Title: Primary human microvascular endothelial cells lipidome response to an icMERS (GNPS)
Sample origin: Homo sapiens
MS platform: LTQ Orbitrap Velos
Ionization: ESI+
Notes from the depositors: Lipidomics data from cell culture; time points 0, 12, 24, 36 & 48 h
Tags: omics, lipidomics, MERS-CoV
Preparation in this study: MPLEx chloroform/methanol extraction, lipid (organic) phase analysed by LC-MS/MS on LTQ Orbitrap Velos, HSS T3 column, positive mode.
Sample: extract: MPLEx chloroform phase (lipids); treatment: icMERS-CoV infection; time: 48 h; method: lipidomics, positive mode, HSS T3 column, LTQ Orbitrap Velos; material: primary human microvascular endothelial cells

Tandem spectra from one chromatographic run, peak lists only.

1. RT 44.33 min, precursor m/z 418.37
| m/z | rel. int. |
|---|---|
| 401.3575 | 100 |
| 149.0796 | 28 |
| 383.2534 | 17 |
| 123.1040 | 15 |
| 98.9882 | 11 |
| 362.3595 | 10 |
| 138.1775 | 7 |
| 360.4225 | 6 |
| 359.4224 | 6 |
| 166.1981 | 6 |

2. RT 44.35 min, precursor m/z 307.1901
| m/z | rel. int. |
|---|---|
| 149.0221 | 100 |
| 167.0410 | 35 |
| 289.1168 | 27 |
| 141.1691 | 24 |
| 99.1142 | 9 |
| 251.0993 | 9 |
| 57.0508 | 4 |
| 249.2092 | 2 |

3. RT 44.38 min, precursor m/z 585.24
| m/z | rel. int. |
|---|---|
| 567.6442 | 100 |
| 568.2865 | 55 |
| 472.3824 | 34 |
| 529.3232 | 33 |
| 340.2280 | 24 |
| 566.4280 | 22 |
| 445.4816 | 19 |
| 473.4863 | 19 |
| 459.3801 | 11 |
| 528.4185 | 9 |

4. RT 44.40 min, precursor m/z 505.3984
| m/z | rel. int. |
|---|---|
| 487.5955 | 100 |
| 449.3725 | 16 |
| 488.4494 | 14 |
| 431.2872 | 11 |
| 459.4098 | 8 |
| 477.4674 | 6 |
| 469.4187 | 6 |
| 475.6649 | 5 |
| 403.3828 | 5 |
| 445.5125 | 4 |

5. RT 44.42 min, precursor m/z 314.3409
| m/z | rel. int. |
|---|---|
| 254.8053 | 100 |
| 298.0751 | 72 |
| 272.2299 | 50 |
| 253.1755 | 43 |
| 258.1444 | 38 |
| 259.1013 | 35 |
| 236.9769 | 30 |
| 268.2750 | 28 |
| 229.2657 | 26 |
| 206.1897 | 22 |

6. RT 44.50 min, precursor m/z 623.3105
| m/z | rel. int. |
|---|---|
| 567.3419 | 100 |
| 606.1379 | 33 |
| 267.2488 | 15 |
| 511.2492 | 11 |
| 322.0295 | 10 |
| 604.6749 | 3 |

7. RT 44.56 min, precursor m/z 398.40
| m/z | rel. int. |
|---|---|
| 380.4203 | 100 |
| 368.3813 | 15 |
| 342.3458 | 12 |
| 282.3145 | 9 |
| 299.3217 | 8 |
| 356.4334 | 8 |
| 338.3808 | 5 |
| 343.2123 | 5 |
| 366.3962 | 3 |
| 324.3810 | 3 |

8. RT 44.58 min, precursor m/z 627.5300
| m/z | rel. int. |
|---|---|
| 314.3205 | 100 |
| 341.3097 | 72 |
| 609.5449 | 14 |
| 571.3878 | 6 |
| 339.3094 | 5 |
| 269.2708 | 4 |
| 610.4684 | 4 |
| 203.2186 | 3 |
| 517.4840 | 3 |
| 535.4312 | 3 |

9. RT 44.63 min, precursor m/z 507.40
| m/z | rel. int. |
|---|---|
| 489.4492 | 100 |
| 471.4487 | 14 |
| 490.3794 | 10 |
| 451.2695 | 8 |
| 461.4673 | 8 |
| 488.5821 | 6 |
| 447.2375 | 5 |
| 329.3560 | 5 |
| 460.4523 | 5 |
| 448.3516 | 4 |

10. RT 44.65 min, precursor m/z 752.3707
| m/z | rel. int. |
|---|---|
| 734.7835 | 100 |
| 611.5446 | 50 |
| 184.0576 | 48 |
| 693.2437 | 44 |
| 625.7068 | 42 |
| 694.7119 | 40 |
| 733.8215 | 36 |
| 665.5952 | 34 |
| 735.7443 | 32 |
| 626.7322 | 29 |

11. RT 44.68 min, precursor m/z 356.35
| m/z | rel. int. |
|---|---|
| 339.3417 | 100 |
| 338.3870 | 51 |
| 326.3329 | 38 |
| 328.3476 | 5 |
| 296.3364 | 4 |
| 300.3632 | 4 |

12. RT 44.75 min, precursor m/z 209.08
| m/z | rel. int. |
|---|---|
| 149.0051 | 100 |
| 191.0059 | 94 |
| 167.0454 | 55 |
| 139.1363 | 9 |
| 182.2123 | 8 |
| 151.1921 | 4 |
| 181.2077 | 2 |

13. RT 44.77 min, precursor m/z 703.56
| m/z | rel. int. |
|---|---|
| 184.0569 | 100 |
| 185.0423 | 30 |
| 685.6365 | 25 |
| 186.0691 | 14 |
| 686.6677 | 3 |
| 644.6318 | 3 |
| 647.5573 | 2 |
| 643.6774 | 2 |

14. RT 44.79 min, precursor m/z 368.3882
| m/z | rel. int. |
|---|---|
| 350.3981 | 100 |
| 270.3074 | 94 |
| 284.3137 | 65 |
| 312.2737 | 36 |
| 324.3605 | 31 |
| 340.3217 | 26 |
| 353.2192 | 25 |
| 300.3131 | 21 |
| 351.3199 | 18 |
| 102.1315 | 18 |

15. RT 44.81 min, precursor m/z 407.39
| m/z | rel. int. |
|---|---|
| 389.3741 | 100 |
| 295.1423 | 20 |
| 371.3830 | 16 |
| 281.3118 | 14 |
| 323.2918 | 14 |
| 267.2009 | 12 |
| 361.3667 | 11 |
| 309.2636 | 10 |
| 253.2685 | 10 |
| 351.3614 | 10 |

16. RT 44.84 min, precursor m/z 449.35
| m/z | rel. int. |
|---|---|
| 290.1610 | 100 |
| 141.1059 | 97 |
| 291.1431 | 93 |
| 142.1401 | 79 |
| 431.4305 | 61 |
| 289.2343 | 37 |
| 309.2065 | 37 |
| 99.0751 | 30 |
| 308.1999 | 30 |
| 391.4025 | 17 |

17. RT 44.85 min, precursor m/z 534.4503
| m/z | rel. int. |
|---|---|
| 516.5469 | 100 |
| 517.5085 | 21 |
| 479.2153 | 11 |
| 515.6054 | 11 |
| 447.3803 | 8 |
| 478.4083 | 7 |
| 265.2552 | 6 |
| 507.4068 | 6 |
| 474.5238 | 6 |
| 227.1678 | 5 |

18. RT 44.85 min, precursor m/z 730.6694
| m/z | rel. int. |
|---|---|
| 184.0733 | 100 |
| 730.6619 | 19 |
| 284.3326 | 14 |
| 185.0771 | 13 |
| 207.9983 | 7 |
| 657.9984 | 6 |
| 186.0762 | 6 |
| 449.5270 | 5 |
| 414.9403 | 5 |
| 350.0024 | 4 |

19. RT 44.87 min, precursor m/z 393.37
| m/z | rel. int. |
|---|---|
| 393.3725 | 100 |
| 183.1379 | 64 |
| 137.1325 | 62 |
| 375.3615 | 53 |
| 109.1010 | 49 |
| 123.1168 | 46 |
| 95.0852 | 32 |
| 151.1481 | 29 |
| 97.1009 | 27 |
| 111.1166 | 25 |

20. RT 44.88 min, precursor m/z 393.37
| m/z | rel. int. |
|---|---|
| 375.3401 | 100 |
| 376.2270 | 24 |
| 309.2611 | 18 |
| 295.2300 | 14 |
| 267.2140 | 13 |
| 357.3267 | 12 |
| 281.2195 | 11 |
| 323.3115 | 11 |
| 239.2033 | 10 |
| 253.1868 | 10 |

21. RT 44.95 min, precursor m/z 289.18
| m/z | rel. int. |
|---|---|
| 289.1779 | 100 |
| 106.0860 | 76 |
| 109.1002 | 51 |
| 228.2042 | 48 |
| 121.1011 | 34 |
| 214.8528 | 30 |
| 167.0227 | 26 |
| 105.9695 | 23 |

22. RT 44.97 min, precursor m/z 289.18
| m/z | rel. int. |
|---|---|
| 271.2092 | 100 |
| 205.2285 | 64 |
| 233.1337 | 46 |
| 229.2013 | 46 |
| 106.1138 | 35 |
| 191.1689 | 35 |
| 161.2112 | 32 |
| 272.3146 | 31 |
| 123.1626 | 28 |
| 107.1430 | 27 |

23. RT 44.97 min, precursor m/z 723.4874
| m/z | rel. int. |
|---|---|
| 540.4749 | 100 |
| 664.4669 | 43 |
| 146.9818 | 12 |
| 184.0734 | 7 |
| 500.4825 | 3 |
| 518.4926 | 2 |

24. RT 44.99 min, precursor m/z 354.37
| m/z | rel. int. |
|---|---|
| 354.3727 | 100 |
| 284.2947 | 17 |
| 298.1909 | 1 |

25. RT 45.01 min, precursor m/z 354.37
| m/z | rel. int. |
|---|---|
| 284.3096 | 100 |
| 336.3567 | 14 |
| 298.1453 | 5 |
| 337.3218 | 4 |
| 268.1094 | 2 |
| 267.0058 | 2 |
| 309.3381 | 2 |

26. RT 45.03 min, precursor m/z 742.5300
| m/z | rel. int. |
|---|---|
| 734.0262 | 100 |
| 724.6248 | 96 |
| 311.3268 | 73 |
| 255.2115 | 69 |
| 283.2626 | 67 |
| 725.6238 | 66 |
| 284.2772 | 59 |
| 601.5139 | 57 |
| 227.2175 | 42 |
| 683.5371 | 38 |

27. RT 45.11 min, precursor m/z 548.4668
| m/z | rel. int. |
|---|---|
| 493.2887 | 100 |
| 530.5485 | 42 |
| 531.4506 | 16 |
| 437.3735 | 7 |
| 490.5669 | 5 |
| 512.6508 | 4 |
| 502.6556 | 3 |
| 210.1973 | 3 |
| 503.4284 | 3 |
| 513.4814 | 3 |

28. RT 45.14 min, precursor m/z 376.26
| m/z | rel. int. |
|---|---|
| 358.3238 | 100 |
| 293.2710 | 71 |
| 359.2796 | 59 |
| 302.3034 | 34 |
| 357.3730 | 32 |
| 341.2774 | 23 |
| 291.9576 | 23 |
| 157.1101 | 12 |
| 209.1606 | 12 |
| 193.1673 | 12 |

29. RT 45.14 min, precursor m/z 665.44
| m/z | rel. int. |
|---|---|
| 340.3569 | 100 |
| 541.4771 | 67 |
| 647.4205 | 39 |
| 326.3415 | 36 |
| 591.3589 | 26 |
| 540.4740 | 19 |
| 227.2007 | 17 |
| 535.2949 | 12 |
| 553.3026 | 11 |
| 146.9818 | 7 |

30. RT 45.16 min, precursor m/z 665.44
| m/z | rel. int. |
|---|---|
| 647.4800 | 100 |
| 340.4076 | 55 |
| 609.4048 | 38 |
| 326.3770 | 15 |
| 591.5163 | 11 |
| 541.5444 | 9 |
| 648.2051 | 4 |
| 553.3120 | 3 |
| 540.5057 | 2 |
| 607.4322 | 2 |

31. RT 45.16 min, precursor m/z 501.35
| m/z | rel. int. |
|---|---|
| 389.2241 | 100 |
| 445.2863 | 35 |
| 333.1614 | 13 |
| 501.3480 | 7 |
| 123.1168 | 4 |

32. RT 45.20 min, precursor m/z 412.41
| m/z | rel. int. |
|---|---|
| 394.4573 | 100 |
| 377.3583 | 35 |
| 395.3986 | 14 |
| 370.3654 | 6 |
| 366.4043 | 5 |
| 111.1478 | 4 |
| 167.1564 | 3 |
| 359.3341 | 3 |
| 382.4455 | 2 |
| 125.1575 | 2 |

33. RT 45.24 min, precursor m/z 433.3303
| m/z | rel. int. |
|---|---|
| 275.0832 | 100 |
| 289.1550 | 91 |
| 141.0969 | 71 |
| 127.0846 | 54 |
| 148.9905 | 40 |
| 85.1199 | 36 |
| 415.3974 | 31 |
| 293.1863 | 21 |
| 307.1481 | 20 |
| 99.0871 | 16 |

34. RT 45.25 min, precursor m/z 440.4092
| m/z | rel. int. |
|---|---|
| 440.4097 | 100 |
| 340.3208 | 57 |
| 300.2896 | 14 |
| 283.2632 | 10 |
| 384.3476 | 3 |
| 123.1168 | 2 |

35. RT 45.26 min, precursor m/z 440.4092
| m/z | rel. int. |
|---|---|
| 340.3553 | 100 |
| 300.2684 | 19 |
| 283.2594 | 13 |
| 384.3410 | 7 |
| 422.4312 | 4 |
| 423.4430 | 2 |

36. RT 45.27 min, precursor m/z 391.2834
| m/z | rel. int. |
|---|---|
| 149.0068 | 100 |
| 279.1513 | 84 |
| 113.1144 | 27 |
| 373.4101 | 20 |
| 167.0383 | 18 |
| 261.1242 | 12 |
| 333.3562 | 5 |
| 335.3458 | 4 |
| 165.1872 | 2 |
| 123.1006 | 2 |

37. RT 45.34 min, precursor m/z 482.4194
| m/z | rel. int. |
|---|---|
| 465.4284 | 100 |
| 434.4150 | 7 |
| 447.4374 | 5 |
| 466.1207 | 3 |
| 123.0950 | 2 |

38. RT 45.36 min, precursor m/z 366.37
| m/z | rel. int. |
|---|---|
| 349.3595 | 100 |
| 331.3715 | 43 |
| 348.3955 | 9 |
| 282.3341 | 8 |
| 310.2927 | 8 |
| 268.2617 | 8 |
| 212.1353 | 8 |
| 240.2294 | 6 |
| 226.1945 | 6 |
| 296.3173 | 6 |

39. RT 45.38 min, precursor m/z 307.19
| m/z | rel. int. |
|---|---|
| 149.0233 | 100 |
| 251.0466 | 43 |
| 109.1011 | 4 |
| 95.0852 | 3 |
| 97.1004 | 3 |
| 107.0857 | 3 |
| 123.1167 | 2 |

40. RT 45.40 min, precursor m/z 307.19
| m/z | rel. int. |
|---|---|
| 149.0313 | 100 |
| 289.1613 | 30 |
| 167.0182 | 26 |
| 251.0324 | 10 |
| 57.0768 | 3 |
| 205.2381 | 3 |
| 290.0275 | 2 |
| 249.2559 | 2 |
| 271.2376 | 2 |

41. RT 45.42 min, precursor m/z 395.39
| m/z | rel. int. |
|---|---|
| 377.3675 | 100 |
| 359.3580 | 42 |
| 191.1506 | 20 |
| 149.1223 | 15 |
| 109.0760 | 12 |
| 123.1647 | 11 |
| 339.2397 | 10 |
| 97.0747 | 10 |
| 167.1222 | 9 |
| 378.2732 | 8 |

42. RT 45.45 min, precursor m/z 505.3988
| m/z | rel. int. |
|---|---|
| 487.4926 | 100 |
| 449.2618 | 13 |
| 447.1778 | 11 |
| 486.7218 | 10 |
| 488.5295 | 10 |
| 497.2478 | 8 |
| 448.3203 | 7 |
| 392.2457 | 6 |
| 351.4107 | 6 |
| 405.4019 | 5 |

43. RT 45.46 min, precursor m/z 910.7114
| m/z | rel. int. |
|---|---|
| 650.5994 | 100 |
| 651.6136 | 73 |
| 283.0182 | 34 |
| 649.6071 | 17 |
| 892.8153 | 7 |
| 629.6642 | 6 |
| 284.1588 | 5 |
| 628.6606 | 5 |
| 668.6501 | 4 |
| 893.8723 | 4 |

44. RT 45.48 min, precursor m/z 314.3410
| m/z | rel. int. |
|---|---|
| 296.3665 | 100 |
| 297.4142 | 6 |

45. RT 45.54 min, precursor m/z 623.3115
| m/z | rel. int. |
|---|---|
| 606.1389 | 100 |
| 267.2563 | 50 |
| 321.9942 | 32 |
| 567.2941 | 28 |
| 604.7325 | 12 |
| 511.1966 | 4 |
| 563.5635 | 4 |
| 249.2723 | 3 |
| 370.9616 | 3 |
| 606.8558 | 3 |

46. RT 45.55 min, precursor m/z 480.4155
| m/z | rel. int. |
|---|---|
| 433.4460 | 100 |
| 140.1227 | 46 |
| 462.4599 | 20 |
| 434.4453 | 13 |
| 463.4259 | 9 |
| 461.4640 | 8 |
| 405.4457 | 5 |
| 141.0957 | 5 |
| 424.3231 | 3 |
| 425.1650 | 3 |

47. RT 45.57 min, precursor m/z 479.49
| m/z | rel. int. |
|---|---|
| 433.4202 | 100 |
| 140.0878 | 58 |
| 461.4451 | 40 |
| 462.3694 | 29 |
| 423.1470 | 13 |
| 308.3296 | 8 |
| 405.4198 | 8 |
| 434.2824 | 6 |
| 309.3266 | 5 |
| 460.4330 | 5 |

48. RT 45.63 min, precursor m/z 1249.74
| m/z | rel. int. |
|---|---|
| 884.6759 | 100 |
| 1046.7107 | 65 |
| 885.6499 | 31 |
| 1047.7106 | 22 |
| 730.2466 | 4 |

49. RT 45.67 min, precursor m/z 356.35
| m/z | rel. int. |
|---|---|
| 326.3418 | 100 |
| 338.3422 | 82 |
| 294.3151 | 40 |
| 310.3103 | 14 |
| 328.3201 | 12 |
| 100.0752 | 9 |
| 308.3310 | 7 |
| 300.3252 | 7 |
| 303.3058 | 7 |
| 97.1009 | 6 |

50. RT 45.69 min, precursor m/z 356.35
| m/z | rel. int. |
|---|---|
| 339.4093 | 100 |
| 338.4111 | 50 |
| 326.3482 | 20 |

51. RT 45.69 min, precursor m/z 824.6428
| m/z | rel. int. |
|---|---|
| 227.2006 | 100 |
| 255.2318 | 99 |
| 184.0733 | 17 |
| 283.2631 | 4 |
| 199.1693 | 3 |

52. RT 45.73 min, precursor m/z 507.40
| m/z | rel. int. |
|---|---|
| 489.5100 | 100 |
| 461.5588 | 8 |
| 471.3928 | 8 |
| 451.2895 | 7 |
| 488.4474 | 6 |
| 490.4515 | 6 |
| 447.4229 | 4 |
| 460.5112 | 4 |
| 448.4883 | 3 |
| 449.4636 | 3 |

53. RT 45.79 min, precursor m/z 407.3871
| m/z | rel. int. |
|---|---|
| 113.0595 | 100 |
| 109.1010 | 85 |
| 123.1167 | 84 |
| 407.3911 | 83 |
| 137.1324 | 69 |
| 151.1480 | 61 |
| 95.0852 | 48 |
| 155.1066 | 46 |
| 137.0960 | 38 |
| 111.1166 | 36 |

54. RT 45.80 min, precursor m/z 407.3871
| m/z | rel. int. |
|---|---|
| 389.3531 | 100 |
| 323.3133 | 26 |
| 267.2122 | 25 |
| 295.2231 | 21 |
| 281.2425 | 21 |
| 361.3622 | 19 |
| 225.1902 | 19 |
| 309.2715 | 19 |
| 253.2062 | 18 |
| 239.2014 | 18 |

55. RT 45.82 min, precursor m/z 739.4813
| m/z | rel. int. |
|---|---|
| 184.0732 | 100 |
| 155.0103 | 17 |
| 185.0771 | 11 |
| 211.0360 | 8 |
| 124.9997 | 6 |
| 98.9836 | 6 |
| 95.0853 | 5 |
| 283.2626 | 4 |
| 340.3195 | 4 |
| 377.1874 | 4 |

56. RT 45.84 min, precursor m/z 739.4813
| m/z | rel. int. |
|---|---|
| 680.5706 | 100 |
| 721.5106 | 57 |
| 184.1494 | 55 |
| 503.3550 | 24 |
| 683.4723 | 24 |
| 681.8043 | 15 |
| 615.6599 | 14 |
| 722.3970 | 12 |
| 609.7331 | 11 |
| 603.6849 | 11 |

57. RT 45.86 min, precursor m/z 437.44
| m/z | rel. int. |
|---|---|
| 419.4367 | 100 |
| 401.4675 | 21 |
| 151.1043 | 12 |
| 123.1147 | 8 |
| 377.3191 | 8 |
| 137.1758 | 7 |
| 111.1388 | 6 |
| 193.1858 | 5 |
| 392.3745 | 5 |
| 420.4204 | 5 |

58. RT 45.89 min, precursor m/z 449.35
| m/z | rel. int. |
|---|---|
| 291.1846 | 100 |
| 290.1803 | 87 |
| 141.1070 | 79 |
| 431.4322 | 75 |
| 142.1260 | 65 |
| 289.1842 | 44 |
| 99.1017 | 27 |
| 309.2088 | 27 |
| 308.1915 | 22 |
| 391.4284 | 20 |

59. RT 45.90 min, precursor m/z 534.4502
| m/z | rel. int. |
|---|---|
| 516.5762 | 100 |
| 517.4625 | 19 |
| 515.9560 | 16 |
| 479.3811 | 11 |
| 476.5815 | 8 |
| 474.5791 | 7 |
| 447.3588 | 7 |
| 478.4612 | 7 |
| 498.6892 | 6 |
| 446.3933 | 6 |

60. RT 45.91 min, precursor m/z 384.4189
| m/z | rel. int. |
|---|---|
| 366.4418 | 100 |
| 356.4320 | 29 |
| 367.4441 | 5 |
| 328.3931 | 3 |
| 300.3221 | 3 |
| 268.3364 | 3 |

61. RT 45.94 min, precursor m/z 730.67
| m/z | rel. int. |
|---|---|
| 184.0733 | 100 |
| 185.0770 | 12 |
| 186.0774 | 4 |
| 207.9989 | 4 |
| 284.3297 | 3 |
| 297.9181 | 3 |
| 270.0150 | 2 |
| 519.2985 | 2 |
| 521.6187 | 2 |
| 552.2351 | 2 |

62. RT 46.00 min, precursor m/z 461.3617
| m/z | rel. int. |
|---|---|
| 307.1460 | 100 |
| 321.1673 | 79 |
| 443.3945 | 71 |
| 141.1072 | 44 |
| 209.1258 | 34 |
| 289.1443 | 31 |
| 191.0641 | 31 |
| 99.0850 | 29 |
| 85.1182 | 25 |
| 155.1487 | 23 |

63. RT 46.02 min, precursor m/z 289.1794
| m/z | rel. int. |
|---|---|
| 271.2754 | 100 |
| 106.1210 | 47 |
| 149.1583 | 38 |
| 107.1068 | 37 |
| 163.2124 | 34 |
| 219.1695 | 33 |
| 233.1914 | 33 |
| 121.1007 | 32 |
| 229.1422 | 29 |
| 243.2280 | 24 |

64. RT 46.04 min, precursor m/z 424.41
| m/z | rel. int. |
|---|---|
| 406.3966 | 100 |
| 407.3994 | 79 |
| 326.3112 | 34 |
| 369.1766 | 25 |
| 368.2351 | 22 |
| 154.1545 | 18 |
| 396.4627 | 17 |
| 156.1786 | 11 |
| 253.2199 | 9 |
| 378.4057 | 9 |

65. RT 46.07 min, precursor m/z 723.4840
| m/z | rel. int. |
|---|---|
| 540.4744 | 100 |
| 146.9816 | 27 |
| 500.4812 | 8 |
| 664.4654 | 8 |
| 184.0731 | 6 |
| 518.4922 | 2 |

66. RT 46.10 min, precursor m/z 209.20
| m/z | rel. int. |
|---|---|
| 191.0276 | 100 |
| 149.0171 | 98 |
| 167.0456 | 47 |
| 163.1507 | 4 |
| 139.1378 | 3 |
| 121.1490 | 3 |
| 153.1992 | 3 |
| 181.2081 | 2 |

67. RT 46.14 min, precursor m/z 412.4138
| m/z | rel. int. |
|---|---|
| 377.3408 | 100 |
| 394.4120 | 70 |
| 395.3726 | 55 |
| 359.3742 | 15 |
| 338.3950 | 14 |
| 167.1189 | 12 |
| 352.4154 | 8 |
| 382.4601 | 5 |
| 370.3659 | 4 |
| 301.1490 | 3 |

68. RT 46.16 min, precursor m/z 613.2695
| m/z | rel. int. |
|---|---|
| 596.1233 | 100 |
| 239.2027 | 39 |
| 339.9689 | 20 |
| 594.6582 | 7 |
| 557.4446 | 4 |

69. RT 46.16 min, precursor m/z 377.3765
| m/z | rel. int. |
|---|---|
| 377.3792 | 100 |
| 123.1167 | 20 |
| 109.1009 | 19 |
| 125.0959 | 11 |
| 111.1166 | 9 |
| 167.1431 | 9 |
| 97.1008 | 9 |
| 95.0851 | 9 |
| 191.1796 | 9 |
| 149.1324 | 8 |

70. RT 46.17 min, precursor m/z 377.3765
| m/z | rel. int. |
|---|---|
| 359.3581 | 100 |
| 167.1524 | 38 |
| 191.1550 | 27 |
| 123.0867 | 21 |
| 109.0883 | 15 |
| 149.1092 | 14 |
| 125.0803 | 13 |
| 319.2488 | 10 |
| 111.0969 | 10 |
| 177.2205 | 10 |

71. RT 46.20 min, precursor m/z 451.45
| m/z | rel. int. |
|---|---|
| 433.4041 | 100 |
| 151.1209 | 17 |
| 415.3979 | 16 |
| 123.0857 | 11 |
| 193.1239 | 10 |
| 109.0724 | 10 |
| 165.1291 | 10 |
| 140.1287 | 9 |
| 179.1539 | 8 |
| 125.1513 | 8 |

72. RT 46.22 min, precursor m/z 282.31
| m/z | rel. int. |
|---|---|
| 265.2253 | 100 |
| 264.2286 | 24 |
| 226.2695 | 9 |
| 163.1169 | 5 |
| 151.1902 | 3 |
| 223.1096 | 3 |
| 142.1668 | 3 |
| 177.1870 | 3 |
| 248.0276 | 3 |
| 190.8189 | 3 |

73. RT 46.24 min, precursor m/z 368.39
| m/z | rel. int. |
|---|---|
| 368.3924 | 100 |
| 350.3201 | 18 |
| 351.4359 | 9 |
| 312.2299 | 8 |
| 353.2249 | 3 |
| 284.2178 | 3 |
| 270.2481 | 3 |
| 340.4050 | 3 |
| 326.3372 | 3 |
| 332.3815 | 2 |

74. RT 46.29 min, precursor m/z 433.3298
| m/z | rel. int. |
|---|---|
| 275.1170 | 100 |
| 289.1666 | 96 |
| 141.1427 | 70 |
| 127.1348 | 52 |
| 149.0559 | 50 |
| 415.4024 | 49 |
| 293.1985 | 26 |
| 307.2543 | 24 |
| 99.1148 | 17 |
| 377.3370 | 7 |

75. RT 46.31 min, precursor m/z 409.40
| m/z | rel. int. |
|---|---|
| 391.4123 | 100 |
| 373.3578 | 22 |
| 123.0838 | 14 |
| 392.3937 | 11 |
| 137.1159 | 11 |
| 191.2098 | 7 |
| 109.1255 | 7 |
| 333.2752 | 6 |
| 181.2166 | 5 |
| 125.1163 | 5 |

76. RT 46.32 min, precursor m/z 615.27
| m/z | rel. int. |
|---|---|
| 598.1553 | 100 |
| 239.2174 | 23 |
| 342.0018 | 10 |
| 596.7384 | 9 |
| 240.2070 | 6 |
| 340.0755 | 6 |
| 559.4739 | 6 |
| 341.0458 | 4 |
| 502.4657 | 4 |
| 598.7902 | 3 |

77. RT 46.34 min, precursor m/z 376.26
| m/z | rel. int. |
|---|---|
| 293.2675 | 100 |
| 359.2647 | 69 |
| 302.2788 | 40 |
| 357.3187 | 39 |
| 341.1593 | 18 |
| 97.1088 | 16 |
| 292.2831 | 12 |
| 137.1575 | 12 |
| 299.0327 | 11 |
| 209.2679 | 11 |

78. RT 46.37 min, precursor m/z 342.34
| m/z | rel. int. |
|---|---|
| 282.3153 | 100 |
| 314.3053 | 23 |
| 324.3246 | 6 |

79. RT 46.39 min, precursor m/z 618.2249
| m/z | rel. int. |
|---|---|
| 600.5357 | 100 |
| 599.5903 | 98 |
| 601.5024 | 28 |
| 559.4858 | 21 |
| 560.5615 | 20 |
| 561.4147 | 16 |
| 582.6062 | 14 |
| 562.5123 | 12 |
| 581.5958 | 11 |
| 583.4705 | 10 |

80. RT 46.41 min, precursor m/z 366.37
| m/z | rel. int. |
|---|---|
| 349.3763 | 100 |
| 331.3509 | 45 |
| 282.2777 | 7 |
| 268.2669 | 7 |
| 240.2889 | 6 |
| 348.3810 | 6 |
| 254.3175 | 6 |
| 296.2986 | 6 |
| 310.3151 | 5 |
| 226.2116 | 5 |

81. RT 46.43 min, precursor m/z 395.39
| m/z | rel. int. |
|---|---|
| 377.3972 | 100 |
| 359.3639 | 29 |
| 191.1540 | 11 |
| 123.0990 | 10 |
| 109.1465 | 9 |
| 378.3600 | 9 |
| 339.2938 | 9 |
| 149.1298 | 8 |
| 143.1153 | 6 |
| 165.1970 | 5 |

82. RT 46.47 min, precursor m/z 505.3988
| m/z | rel. int. |
|---|---|
| 487.4853 | 100 |
| 449.4357 | 20 |
| 469.5749 | 11 |
| 488.4033 | 9 |
| 377.3758 | 7 |
| 123.0715 | 7 |
| 393.3583 | 6 |
| 249.2159 | 5 |
| 421.3603 | 5 |
| 239.0584 | 4 |

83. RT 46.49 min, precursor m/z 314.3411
| m/z | rel. int. |
|---|---|
| 296.3533 | 100 |
| 297.2724 | 5 |

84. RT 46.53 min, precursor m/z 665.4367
| m/z | rel. int. |
|---|---|
| 647.4216 | 100 |
| 541.4773 | 80 |
| 591.3590 | 66 |
| 535.2963 | 49 |
| 497.2414 | 42 |
| 540.4742 | 39 |
| 553.3019 | 38 |
| 551.3289 | 37 |
| 495.2642 | 32 |
| 479.2312 | 25 |

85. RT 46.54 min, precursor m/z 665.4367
| m/z | rel. int. |
|---|---|
| 647.4328 | 100 |
| 609.3198 | 42 |
| 591.4371 | 11 |
| 541.4767 | 11 |
| 553.2597 | 4 |
| 607.4514 | 3 |
| 648.5414 | 2 |

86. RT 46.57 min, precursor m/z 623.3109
| m/z | rel. int. |
|---|---|
| 606.1603 | 100 |
| 567.2593 | 45 |
| 267.2277 | 41 |
| 321.9922 | 30 |
| 604.5699 | 9 |
| 511.3243 | 7 |
| 371.0325 | 7 |
| 563.5587 | 4 |
| 249.2744 | 3 |

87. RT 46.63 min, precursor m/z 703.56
| m/z | rel. int. |
|---|---|
| 184.0552 | 100 |
| 185.0269 | 31 |
| 685.5919 | 18 |
| 186.0329 | 15 |
| 683.6388 | 2 |

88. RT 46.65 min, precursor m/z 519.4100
| m/z | rel. int. |
|---|---|
| 501.4398 | 100 |
| 463.2657 | 34 |
| 483.5164 | 11 |
| 151.1785 | 8 |
| 193.1238 | 6 |
| 502.4350 | 6 |
| 123.0341 | 4 |
| 377.4157 | 4 |
| 461.4858 | 4 |
| 474.4521 | 4 |

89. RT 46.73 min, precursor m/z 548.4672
| m/z | rel. int. |
|---|---|
| 493.2844 | 100 |
| 530.4911 | 91 |
| 531.4479 | 37 |
| 457.4110 | 14 |
| 512.6044 | 9 |
| 502.5557 | 8 |
| 205.1082 | 6 |
| 473.5123 | 5 |
| 308.3246 | 5 |
| 415.3694 | 5 |

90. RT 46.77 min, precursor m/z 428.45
| m/z | rel. int. |
|---|---|
| 410.4275 | 100 |
| 356.4234 | 44 |
| 411.4226 | 32 |
| 316.2562 | 23 |
| 310.3203 | 21 |
| 315.2830 | 18 |
| 341.0602 | 16 |
| 357.4082 | 12 |
| 270.2928 | 11 |
| 185.1612 | 11 |

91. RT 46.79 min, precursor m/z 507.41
| m/z | rel. int. |
|---|---|
| 489.4811 | 100 |
| 462.4482 | 15 |
| 461.4597 | 13 |
| 451.3242 | 13 |
| 471.4615 | 10 |
| 488.4487 | 7 |
| 490.3952 | 7 |
| 474.4419 | 5 |
| 460.4716 | 4 |
| 447.4830 | 3 |

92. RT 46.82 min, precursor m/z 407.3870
| m/z | rel. int. |
|---|---|
| 113.0596 | 100 |
| 109.1010 | 83 |
| 123.1168 | 78 |
| 137.1325 | 76 |
| 151.1481 | 59 |
| 95.0852 | 45 |
| 407.3875 | 45 |
| 155.1068 | 43 |
| 137.0962 | 43 |
| 123.0804 | 37 |

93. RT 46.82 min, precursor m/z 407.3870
| m/z | rel. int. |
|---|---|
| 389.3851 | 100 |
| 323.3109 | 33 |
| 281.2950 | 28 |
| 267.2338 | 28 |
| 295.2157 | 23 |
| 253.2253 | 23 |
| 225.2097 | 23 |
| 361.3929 | 22 |
| 239.2153 | 21 |
| 309.2725 | 21 |

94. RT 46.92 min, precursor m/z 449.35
| m/z | rel. int. |
|---|---|
| 291.1497 | 100 |
| 290.1380 | 96 |
| 141.1138 | 90 |
| 431.4080 | 83 |
| 142.0964 | 67 |
| 289.1646 | 43 |
| 85.1118 | 38 |
| 309.2209 | 32 |
| 308.1631 | 30 |
| 99.0896 | 29 |

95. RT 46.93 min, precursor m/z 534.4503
| m/z | rel. int. |
|---|---|
| 516.5093 | 100 |
| 517.5256 | 25 |
| 476.5685 | 15 |
| 461.3724 | 10 |
| 515.5377 | 9 |
| 498.4867 | 8 |
| 479.3001 | 7 |
| 423.0972 | 7 |
| 477.7159 | 7 |
| 447.3971 | 7 |

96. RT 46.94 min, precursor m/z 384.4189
| m/z | rel. int. |
|---|---|
| 384.4191 | 100 |
| 366.4172 | 15 |
| 356.3947 | 12 |
| 212.2244 | 12 |
| 328.3697 | 2 |
| 354.4351 | 1 |
| 268.2931 | 1 |
| 367.4321 | 1 |
| 323.3852 | 1 |
| 300.2892 | 1 |

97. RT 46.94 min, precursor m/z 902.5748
| m/z | rel. int. |
|---|---|
| 227.2005 | 100 |
| 228.2039 | 22 |
| 255.2314 | 7 |
| 199.1693 | 6 |
| 133.0858 | 5 |
| 184.0738 | 4 |
| 109.1009 | 2 |

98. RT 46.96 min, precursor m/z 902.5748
| m/z | rel. int. |
|---|---|
| 227.1993 | 100 |
| 884.6701 | 50 |
| 872.2715 | 35 |
| 844.7435 | 18 |
| 455.3578 | 13 |
| 717.8512 | 13 |
| 456.4037 | 13 |
| 255.2961 | 11 |
| 885.6046 | 11 |
| 642.7010 | 8 |

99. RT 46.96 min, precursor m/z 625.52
| m/z | rel. int. |
|---|---|
| 339.2888 | 100 |
| 95.0852 | 60 |
| 91.0539 | 54 |
| 109.1011 | 40 |
| 119.0854 | 36 |
| 625.5160 | 36 |
| 121.1010 | 33 |
| 105.0696 | 29 |
| 93.0696 | 28 |
| 135.1168 | 27 |

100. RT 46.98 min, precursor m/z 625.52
| m/z | rel. int. |
|---|---|
| 339.3039 | 100 |
| 569.3651 | 19 |
| 608.2900 | 11 |
| 607.5069 | 8 |
| 269.2130 | 6 |
| 203.2343 | 4 |
| 267.2830 | 3 |
| 343.1717 | 3 |
| 393.2633 | 2 |
| 591.3662 | 2 |
